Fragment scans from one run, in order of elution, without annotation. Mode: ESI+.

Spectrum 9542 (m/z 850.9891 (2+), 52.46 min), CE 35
strong (>30%): 1260.7854 792.6124
medium (5-30%): 1471.9117 1470.8617 1261.8300 1152.8335 1151.7804 959.5657 898.6257 803.2751 742.4018 736.0825 731.0789 633.1365 550.2303 441.3171
weak (<5%): 1264.8204 1094.7047 1034.6993 960.6646 899.7728 804.2723 793.8135 731.7056 607.2845 437.1491

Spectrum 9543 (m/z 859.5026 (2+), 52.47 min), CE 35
strong (>30%): 1472.1837 918.0393 851.1408 828.4359 801.8724 801.0827 781.8843 728.3904
medium (5-30%): 1698.4065 1697.3728 1681.5753 1667.8767 1662.8434 1487.7432 1343.8528 1180.1008 1151.9971 1095.8372 1034.9283 960.8950 832.9408 824.7419 813.4307 795.5148 777.5080 743.6688 677.5654 629.8301 619.5103 543.6948 491.2844 453.2610 324.3217 225.9372
weak (<5%): 1548.8750 745.1745

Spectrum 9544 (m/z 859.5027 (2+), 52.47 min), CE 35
strong (>30%): 1471.1216 1278.6993 1260.8875 1152.0520 828.2862 823.1218 762.9543 607.0215 547.9785
medium (5-30%): 1677.1350 1671.9574 1607.7462 1111.1473 815.5788 798.3012 777.1695 730.9738 712.5369 589.2604

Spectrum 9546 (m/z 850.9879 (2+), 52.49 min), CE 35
strong (>30%): 1471.0305 1260.7606 792.4075 735.8771
medium (5-30%): 1151.7562 1094.7650 959.5147 898.7443 803.3220 742.4852 731.0032 721.9255 632.9304 607.3155 550.3124 441.4429 437.1324
weak (<5%): 1470.4121 1442.7614 1264.7931 1016.7420 921.5969 793.2828 778.5856 775.1411 685.4653 625.5908

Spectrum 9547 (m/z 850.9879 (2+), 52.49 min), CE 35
strong (>30%): 1470.9059 1260.7157 792.4014 735.8809
medium (5-30%): 1151.7866 1094.7657 959.5704 898.7283 803.2943 793.0023 742.5350 731.0533 632.9601 550.2311 441.3917
weak (<5%): 1471.9507 1470.2982 1264.8247 1261.8035 1034.7271 1016.5516 781.6351 778.4935 736.5838 721.9257 679.4810 625.5956 607.4534 437.1329 324.3010

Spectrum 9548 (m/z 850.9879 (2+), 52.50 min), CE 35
strong (>30%): 1470.8228 1260.7570 792.5872 736.0691
medium (5-30%): 1471.8610 1261.7965 1152.8027 1151.8147 959.5993 898.6367 803.3466 742.4218 731.2066 633.0905 550.2045 441.4014
weak (<5%): 1094.7727 1034.6208 1016.5761 960.5635 899.7262 804.4398 794.0527 778.7124 743.5457 721.8347 607.2310 437.1211 324.1995

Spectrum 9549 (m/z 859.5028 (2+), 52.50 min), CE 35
strong (>30%): 850.5939 816.0836 801.4331 792.5494 751.7606 585.9512 508.1741
medium (5-30%): 1702.1643 1685.8694 1513.9235 1261.6442 1048.7915 999.6397 899.5965 861.8636 852.0046 842.7169 814.4888 775.2958 763.1757 754.7758 712.5541 709.3326 664.7074 607.3713 288.5186
weak (<5%): 1477.9515

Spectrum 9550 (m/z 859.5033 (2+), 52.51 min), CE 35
strong (>30%): 1470.6705 1151.7839 1094.9463 850.7236 841.3154 724.7092 664.0222 621.6074 537.3187 447.4005
medium (5-30%): 1677.9698 1664.7322 1651.2645 1461.0481 722.0240

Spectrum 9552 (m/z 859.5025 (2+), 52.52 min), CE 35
strong (>30%): 1717.0964 1564.7773 1277.6691 905.5284 842.4600 814.3624 788.6734 786.5247 774.2890 714.3332 436.3786
medium (5-30%): 1632.7902 1552.7050 831.6768 818.5146 716.2946

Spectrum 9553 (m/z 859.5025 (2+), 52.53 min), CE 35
strong (>30%): 1277.5485 851.1124 744.9735
medium (5-30%): 1474.2157 1471.4690 1461.9886 1433.9821 1184.5020 1111.4452 842.6660 832.3609 800.9957 792.8176 778.1866 565.4963 508.1920
weak (<5%): 1261.6169 518.4279

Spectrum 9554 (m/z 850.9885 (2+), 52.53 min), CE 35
strong (>30%): 1471.9812 1261.7623 792.9980 736.4793
medium (5-30%): 1472.9032 1471.2570 1262.7909 1260.7352 1152.8173 1151.8772 960.6450 899.7577 898.6645 804.3707 803.3243 743.4598 742.4116 731.5012 633.3914 550.2335 441.3431
weak (<5%): 1153.8025 1095.7941 1094.7241 961.7419 959.6334 795.2175 778.8086 722.3664 608.3581 607.3305 551.1431 442.3686 437.0836

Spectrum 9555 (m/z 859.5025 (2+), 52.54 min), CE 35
strong (>30%): 1471.2244 909.0062 803.2557 796.5712 776.7855 746.2672 727.7877 673.8456 580.4819 234.6949
medium (5-30%): 1700.7469 1684.9447 1547.4038 1526.0212 1473.8417 1278.7875 1266.7513 1095.9763 959.9304 745.4286 636.7198 602.7087 587.6631 411.6086

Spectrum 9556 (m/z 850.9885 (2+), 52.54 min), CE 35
strong (>30%): 793.8737
medium (5-30%): 1473.8710 1472.8564 1263.7372 1262.7272 1261.6913 1153.8718 961.6589 960.5358 900.7111 794.6253 743.4453 737.0693 732.6835 723.3430 634.5795 633.8969
weak (<5%): 1471.9894 1260.5653 1154.8451 1152.8940 1097.8994 1095.6436 962.7817 899.8986 806.4458 804.2620 780.0248 742.5573 731.9385 680.8417 575.1920 552.3669 551.3129 550.6325 442.2701

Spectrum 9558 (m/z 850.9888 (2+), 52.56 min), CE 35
strong (>30%): 1261.8008 793.0712 736.3139
medium (5-30%): 1472.9598 1471.9867 1471.2081 1262.9911 1260.9386 1152.8091 1151.8922 960.6223 959.5505 899.6351 898.6747 804.3737 803.3489 792.4239 743.3958 736.9872 731.6505 633.3514 550.1924 441.3641
weak (<5%): 1153.9868 1095.8490 794.9271 779.0869 742.3650 722.2796 634.0534 607.3215 551.3079 442.3898 437.1422

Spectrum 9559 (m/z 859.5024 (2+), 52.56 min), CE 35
strong (>30%): 1133.4930 1095.1869 1001.4158 967.6067 851.3478 825.3060 819.3759 813.3559 801.6679 789.6437 778.1376 745.1703 656.2361 615.0695 581.2291 580.3890
medium (5-30%): 1718.6403 1705.5997 1702.6135 1701.1869 1471.1534 1462.3666 1333.4963 1264.7223 1263.2061 1225.6912 1151.6321 839.3618 833.5400 832.8603 736.6666 675.9037 629.3365 625.5079 437.1014 294.0535

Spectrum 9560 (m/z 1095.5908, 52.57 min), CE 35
strong (>30%): 914.4890 801.4077 783.4167
medium (5-30%): 1077.4449 897.4354 896.5471 886.5033 838.6681 784.4308 766.3218 688.3899 687.2523 670.3277 576.2948 557.3505 556.2671
weak (<5%): 946.5509 869.3652 786.4834 773.4833 756.5245 754.6278 725.5471 704.3489 671.3307 591.3890 574.2299 573.2408 541.3921 470.3958 443.1659 339.2438

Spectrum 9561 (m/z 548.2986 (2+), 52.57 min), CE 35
strong (>30%): 914.4421
medium (5-30%): 801.3730 688.4379 182.0698
weak (<5%): 457.7692 408.2200

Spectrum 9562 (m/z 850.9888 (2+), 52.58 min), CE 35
strong (>30%): 793.8140 737.1685
medium (5-30%): 1473.9692 1473.0341 1263.8229 1262.8333 1261.7488 1153.8937 1152.8649 960.6578 900.7587 899.7625 743.5150 732.4582 634.4084 442.2580
weak (<5%): 1472.2944 1154.7969 1097.8192 1096.8074 1095.8275 1018.4144 962.6018 961.5900 901.7923 806.3041 805.3793 804.4332 803.3332 794.5291 744.5538 722.9420 552.2978 551.3282 550.4308 441.4507

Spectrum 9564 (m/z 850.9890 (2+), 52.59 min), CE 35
strong (>30%): 1471.8956 1261.7462 792.9989 736.3672
medium (5-30%): 1472.9606 1470.9690 1262.8378 1260.7404 1152.8572 1151.9851 960.6147 959.6304 899.6937 898.6262 804.3677 803.3669 742.5275 731.5152 633.5391 632.9358 550.2474 441.3434
weak (<5%): 1153.8835 1095.7795 794.4284 778.9265 743.4936 737.1081 722.4811 679.9664 607.3784 574.7660 551.3122 437.1846

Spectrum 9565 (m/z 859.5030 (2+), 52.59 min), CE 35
strong (>30%): 1154.7223 1096.2117 1094.7931 1033.5869 949.3554 893.0953 845.9178 818.5900 808.4724 802.5403 801.0655 792.7955 744.5798 731.9509 722.4750 704.6247 627.3134 580.4760 567.3186 409.4062
medium (5-30%): 1706.2147 1444.2606 1315.2772 1153.9535 1151.5706 1149.7726 1047.3745 827.9191 812.5689 780.6213 779.7130 777.6364 632.6484 629.6259 569.4136 324.1012

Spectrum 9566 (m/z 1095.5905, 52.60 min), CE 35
strong (>30%): 914.4841 801.4062 783.4587
medium (5-30%): 1077.4781 897.5651 896.6611 886.4978 869.4263 704.3833 688.4324 687.3670 670.4280 576.2510 557.3793 556.1450
weak (<5%): 946.4308 838.5460 784.4358 773.4257 766.6064 756.4199 725.5512 642.3826 574.3633 573.2944 548.3015 541.2896 528.1829 470.2278 445.2384 443.1774 410.2533 339.1648

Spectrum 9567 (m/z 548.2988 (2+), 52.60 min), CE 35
strong (>30%): 914.4617
medium (5-30%): 801.4423 688.5392 182.0489
weak (<5%): 457.6638 408.3019 295.2374

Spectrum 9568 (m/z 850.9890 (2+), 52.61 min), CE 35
strong (>30%): 793.6304
medium (5-30%): 1473.9907 1472.9125 1471.9972 1263.7714 1262.7754 1261.8740 1260.8456 1153.8430 1153.0042 961.5596 900.6918 899.6831 804.3812 737.4583 736.7790 731.9411 633.7748
weak (<5%): 1095.8062 960.5417 959.6023 805.3365 803.5091 794.6553 744.4887 743.6245 742.4861 732.7177 723.5172 722.9153 634.4648 608.3108 551.3069 442.3770 441.3746 437.1519

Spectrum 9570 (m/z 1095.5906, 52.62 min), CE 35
strong (>30%): 914.4768 801.4090 783.4406
medium (5-30%): 1077.6316 897.4739 886.4707 704.4219 688.4030 687.2156 670.4336 576.3127 557.3365 556.3218
weak (<5%): 946.4636 896.4626 869.5480 838.5145 784.4715 773.4938 766.5093 754.3793 686.4513 591.3466 574.2407 573.4475 541.4227 528.2905 470.2621 445.3179 443.2820 410.2734 339.2653

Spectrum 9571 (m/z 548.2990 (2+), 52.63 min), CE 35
strong (>30%): 914.4794
medium (5-30%): 801.3658 688.4647 182.0774
weak (<5%): 457.7377 408.2036 295.2505

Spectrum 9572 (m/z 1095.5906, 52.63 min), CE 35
strong (>30%): 915.5585 914.4382 801.3983 784.4563 783.5414
medium (5-30%): 1078.6284 1077.5497 946.5334 898.4863 897.4906 896.7089 886.4814 838.6281 802.4600 754.5128 704.4216 689.3561 688.3605 687.2224 671.3604 670.3340 576.3068 574.2169 573.3760 557.3516 556.1566 443.1593
weak (<5%): 947.5199 887.4899 869.6704 773.4526 767.5289 756.4930 755.3951 577.3905 470.3847

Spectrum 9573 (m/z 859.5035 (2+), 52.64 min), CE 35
strong (>30%): 812.7048 742.1450 580.5578
medium (5-30%): 1702.0359 1700.9283 1475.9569 1265.5586 1261.8744 1194.8643 1174.1572 1156.6978 1113.6042 909.2742 898.5924 870.6688 811.5764 797.5800 789.5659 755.1690 747.4118 746.7537 741.1752 731.4909 693.5232 690.9854 669.3847 633.2119 629.4528 562.0740 554.9777 544.6023 510.4210 441.3955
weak (<5%): 1134.7925 781.2833 636.3654

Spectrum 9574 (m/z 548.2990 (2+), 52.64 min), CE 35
strong (>30%): 914.4854
medium (5-30%): 915.4632 801.4448 688.3409 182.0982
weak (<5%): 802.5671 457.6639 408.3006 295.2352 164.9145

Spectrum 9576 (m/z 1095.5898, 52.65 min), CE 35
strong (>30%): 915.4675 914.4877 801.4119 783.4343
medium (5-30%): 1078.5986 1077.5369 897.5289 896.6442 886.5297 802.4132 784.4524 704.3727 688.3929 671.4264 670.4631 576.2297 573.3474 557.3474 556.1382
weak (<5%): 946.4377 898.5991 887.6029 869.5515 838.4642 773.3933 766.5205 755.4356 754.4764 725.6638 689.5391 687.3147 574.2750 541.2926 470.2744 443.0041 339.3008

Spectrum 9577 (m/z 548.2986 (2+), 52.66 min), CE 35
strong (>30%): 915.4747 914.4470
medium (5-30%): 801.3866 688.4183 457.7838 182.0214
weak (<5%): 802.4742 689.4316 408.3395 295.1766

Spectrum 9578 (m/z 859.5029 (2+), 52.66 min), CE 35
strong (>30%): 812.6483 742.1100 580.4786
medium (5-30%): 1702.0453 1701.0365 1475.8468 1470.8990 1379.4471 1157.0389 1042.7812 1039.8735 959.5164 853.1050 814.2005 811.5967 803.7164 792.7286 789.5725 782.3801 764.5949 759.5236 755.7130 747.0992 732.2581 713.3691 711.9984 707.6179 692.5742 684.1539 681.9398 655.1017 633.6440 512.0577 366.4313
weak (<5%): 798.0523 711.0196

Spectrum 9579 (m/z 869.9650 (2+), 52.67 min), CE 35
strong (>30%): 1702.0856 1700.9647 861.4047 820.8296 811.8465 750.2657
medium (5-30%): 1703.0878 862.1459 852.7405 847.4614 840.8272 839.9863 821.6933 812.6765 805.6793 798.3160 797.4504 789.1750 781.6392 780.5583 756.0967 755.2214 751.1851 746.8881 742.0640 741.3576 733.0338 732.3997 723.4446 650.1743 636.2814 595.7361
weak (<5%): 1016.6926 853.6075 790.4588 652.2010

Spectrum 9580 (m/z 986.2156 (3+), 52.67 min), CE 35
strong (>30%): 1983.4650 1982.6215 1976.5100 1955.6638 1954.6106 1951.8230 1942.1395 1928.4974 1925.6497 1832.8903 1363.7480 1354.5979 1249.7939 1151.8950 1108.2584 1099.3657 1094.8970 1081.2804 1029.9075 947.1088 932.0131 903.4679 898.7946
medium (5-30%): 1994.1534 1985.8031 1975.1493 1958.3812 1945.8280 1929.9918 1924.7089 1899.0774 1258.7991 1231.5624 965.6853 951.7887 742.3586

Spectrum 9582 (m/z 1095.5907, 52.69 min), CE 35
strong (>30%): 915.4731 914.4694 801.4080 784.4685 783.5040
medium (5-30%): 1078.6786 1077.7170 897.5657 896.5104 887.4889 886.4662 869.3890 802.4391 704.3365 688.3472 687.3422 671.4407 670.3734 576.3951 557.3959 556.3116
weak (<5%): 947.5742 946.5686 898.5480 838.5154 786.4016 766.3177 755.4863 754.3978 689.4042 591.3260 574.3877 573.3431 541.3777 443.2533 339.2570

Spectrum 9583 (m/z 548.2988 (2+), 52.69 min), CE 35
strong (>30%): 915.5753 914.4271
medium (5-30%): 802.3207 801.3589 688.3177 182.0781
weak (<5%): 689.4587 457.8698 408.2717 295.3331

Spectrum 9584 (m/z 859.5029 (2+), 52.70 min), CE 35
strong (>30%): 812.6894 803.6557 742.1372
medium (5-30%): 1579.7499 1578.5227 1265.7969 1260.8054 1156.5408 1151.9878 1113.9525 1072.5962 959.9632 901.5256 839.0510 829.6778 823.8104 805.6500 802.1118 789.5076 785.0612 764.7204 747.3192 736.0826 733.1008 720.0736 698.6746 681.8596 627.9887 618.5735 581.1154 550.6041
weak (<5%): 959.3017 852.9176 756.2086 734.0281 690.7478

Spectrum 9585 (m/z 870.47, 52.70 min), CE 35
strong (>30%): 861.3369 820.8456 812.1811 755.6155 750.7391 750.0836
medium (5-30%): 862.1677 852.6932 847.3732 840.7464 839.9256 821.7091 811.4190 806.5737 805.5769 804.0179 802.8533 798.5948 797.8232 789.6806 788.8790 781.6083 780.5924 759.6082 746.9276 742.1096 741.2698 732.6260 720.6244 636.5463 595.7437
weak (<5%): 838.7948 791.3961 723.5004 651.3430 567.2364

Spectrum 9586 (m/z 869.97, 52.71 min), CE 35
strong (>30%): 861.3129 820.8317 797.7589 750.0347
medium (5-30%): 852.8556 847.3038 840.3616 812.5782 811.8364 805.4860 803.0783 789.4446 781.5593 780.4515 755.3921 754.7373 750.6591 741.3801 732.6968 723.6870 720.2316 650.1967 635.9054 595.6050
weak (<5%): 853.6028 851.9529 848.2089 831.0362 790.6168 746.4510 700.9236 690.1138 651.9045 643.4089 627.4118 565.6379

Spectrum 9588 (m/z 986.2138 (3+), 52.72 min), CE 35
strong (>30%): 1996.7814 1985.6605 1979.0833 1108.0709 947.1824
medium (5-30%): 1992.4036 1991.5701 1990.6603 1986.4977 1984.4408 1982.8737 1962.4523 1957.4213 1955.0466 1948.3510 1934.6964 1933.7452 1916.9535 1877.3326 1363.8290 1354.6703 1258.5154 1249.8087 1231.4656 1151.8234 1094.7581 1081.2443 1029.9889 939.6232 931.9005 909.5759 903.5391 898.7163 876.5629 742.4806 731.0927

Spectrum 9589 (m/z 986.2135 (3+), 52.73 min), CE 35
strong (>30%): 1990.2284 1259.0000 1108.4248 1030.1010 947.3204
medium (5-30%): 1999.3738 1993.5886 1977.5212 1957.8842 1934.5367 1932.5045 1928.9164 1911.2673 1882.0125 1865.1682 1363.9490 1240.5325 1231.9351 1151.8240 1099.3442 1094.8572 1081.3901 968.3766 941.2852 935.3882 932.2712 909.6698 904.1702 903.3765 898.6620 894.5188 885.6305 837.9229 742.4735 731.0186 632.9982

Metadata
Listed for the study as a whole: food metagenome, blank sample
MS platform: LTQ-FT (Thermo Fisher Scientific)
Sample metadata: food: Lactic acid bacteria beverages; organism: food metagenome
Title: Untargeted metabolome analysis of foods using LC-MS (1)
